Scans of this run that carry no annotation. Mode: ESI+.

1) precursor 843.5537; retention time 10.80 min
dominant, >60% | 843.554
trace, <5% | 87.045, 157.120, 200.124, 235.157, 270.905, 417.245, 475.291, 476.286, 487.213, 533.324, 575.497, 591.371, 592.370, 597.489, 598.497, 649.426, 707.453, 708.453, 765.483, 766.489, 821.070, 823.535, 841.580

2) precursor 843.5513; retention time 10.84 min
dominant, >60% | 843.556
trace, <5% | 87.045, 157.124, 175.134, 206.148, 417.239, 475.297, 515.322, 533.328, 575.503, 591.371, 599.501, 649.413, 707.459, 765.499, 766.502, 820.545, 823.535, 841.078, 841.577

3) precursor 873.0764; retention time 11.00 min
dominant, >60% | 873.078
minor, 5-25% | 87.044, 417.244, 591.368, 707.460, 870.600
trace, <5% | 200.121, 475.276, 533.318, 649.402, 650.408, 745.474, 765.485, 766.505, 823.533, 870.105, 871.120, 871.413

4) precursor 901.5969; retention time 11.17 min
dominant, >60% | 901.597
minor, 5-25% | 417.251, 533.332, 591.371, 649.415, 899.128
trace, <5% | 87.045, 157.122, 200.118, 229.144, 475.282, 476.299, 534.353, 707.451, 708.464, 765.491, 823.535, 824.529, 881.575, 899.618

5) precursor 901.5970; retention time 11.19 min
dominant, >60% | 901.597
minor, 5-25% | 475.286, 649.409
trace, <5% | 87.044, 99.077, 117.092, 157.122, 200.115, 417.247, 533.335, 591.364, 592.370, 708.462, 765.506, 824.529, 881.579, 899.115, 899.626

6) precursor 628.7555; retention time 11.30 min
dominant, >60% | 628.756
minor, 5-25% | 389.250, 438.275, 621.412, 625.395

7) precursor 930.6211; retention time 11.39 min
dominant, >60% | 930.614
minor, 5-25% | 417.246, 475.282, 533.332, 928.641
trace, <5% | 99.081, 157.125, 359.210, 649.409, 707.450, 708.461, 824.556, 881.590, 928.149

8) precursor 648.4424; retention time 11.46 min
dominant, >60% | 648.440
minor, 5-25% | 337.105
trace, <5% | 115.965, 338.110, 380.244, 409.765, 447.288

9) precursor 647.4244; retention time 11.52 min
dominant, >60% | 647.419
major, 25-60% | 337.107
minor, 5-25% | 331.214, 380.245, 389.251, 409.267, 417.244, 438.294, 447.295, 487.321, 533.326, 545.365, 632.414, 632.744

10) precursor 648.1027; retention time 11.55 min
dominant, >60% | 648.103
minor, 5-25% | 337.105
trace, <5% | 157.107, 389.261, 438.285, 447.292, 475.288, 496.336, 533.323, 591.382, 621.435, 632.086, 632.426, 632.760, 633.426

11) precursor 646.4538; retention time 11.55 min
dominant, >60% | 337.107, 632.093, 632.427, 632.750
major, 25-60% | 203.128, 389.251, 394.246, 423.259, 438.289, 438.789, 447.293, 621.413

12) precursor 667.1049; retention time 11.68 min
dominant, >60% | 667.106
minor, 5-25% | 651.769

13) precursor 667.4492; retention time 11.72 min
dominant, >60% | 667.447
minor, 5-25% | 475.294, 651.429, 651.769
trace, <5% | 371.242, 394.248, 409.264, 417.255, 505.332, 591.374, 622.427

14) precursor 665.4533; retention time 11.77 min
dominant, >60% | 389.257, 394.249, 409.266, 438.788, 447.296, 475.289, 651.441, 651.768, 662.440
major, 25-60% | 117.089, 505.325, 591.373

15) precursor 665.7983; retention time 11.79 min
dominant, >60% | 117.090, 342.232, 394.241, 438.285, 475.289, 481.307, 505.339, 591.370, 651.424, 651.767, 652.108, 663.460

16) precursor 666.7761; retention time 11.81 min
dominant, >60% | 666.769
minor, 5-25% | 389.249, 409.271, 438.292, 467.818, 495.269, 563.375, 621.417, 649.413, 651.427, 651.763

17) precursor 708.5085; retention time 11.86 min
dominant, >60% | 551.330, 607.392, 663.456
major, 25-60% | 495.269, 552.335, 608.394, 664.455
minor, 5-25% | 439.207, 496.267, 553.335, 609.398, 665.457, 705.808, 706.475
trace, <5% | 609.353, 705.482, 706.128

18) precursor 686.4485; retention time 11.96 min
dominant, >60% | 686.451
trace, <5% | 423.260, 591.377, 649.412, 670.783, 671.109

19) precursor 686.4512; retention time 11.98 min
dominant, >60% | 686.449
minor, 5-25% | 452.287, 475.295, 649.413
trace, <5% | 87.044, 365.220, 394.240, 481.818, 510.331, 559.522, 568.873, 671.125, 671.459

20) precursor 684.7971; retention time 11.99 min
dominant, >60% | 394.247, 670.768, 671.122
major, 25-60% | 452.288, 475.292, 539.348, 671.466

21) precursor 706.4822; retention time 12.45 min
dominant, >60% | 706.482
minor, 5-25% | 148.995, 621.417
trace, <5% | 554.372

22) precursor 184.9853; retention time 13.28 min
dominant, >60% | 116.972
major, 25-60% | 97.969, 113.963, 118.967, 131.975
minor, 5-25% | 55.936, 56.945, 57.937, 90.948, 93.956, 102.956, 114.966, 115.979, 117.979, 118.941, 119.975, 126.967, 127.972, 128.939, 136.953, 154.963
trace, <5% | 72.936, 98.970, 108.959, 112.955, 114.948, 128.963, 132.968, 134.980, 135.947, 137.967, 141.957, 159.974, 161.967

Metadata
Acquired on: maXis
Study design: Untargeted metabolomics survey of many fruits, vegetables and herbs as part of the Global FoodOmics project. Each food item is extracted with ethanol and profiled by LC-MS/MS, with solvent blanks between samples.
Method: no injection blank
Run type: blank
Study: GFOP - Food - Plate2 fruit vegetable
Tags: Global FoodOmics, GFOP, Food, fruit, vegetable, microbiome
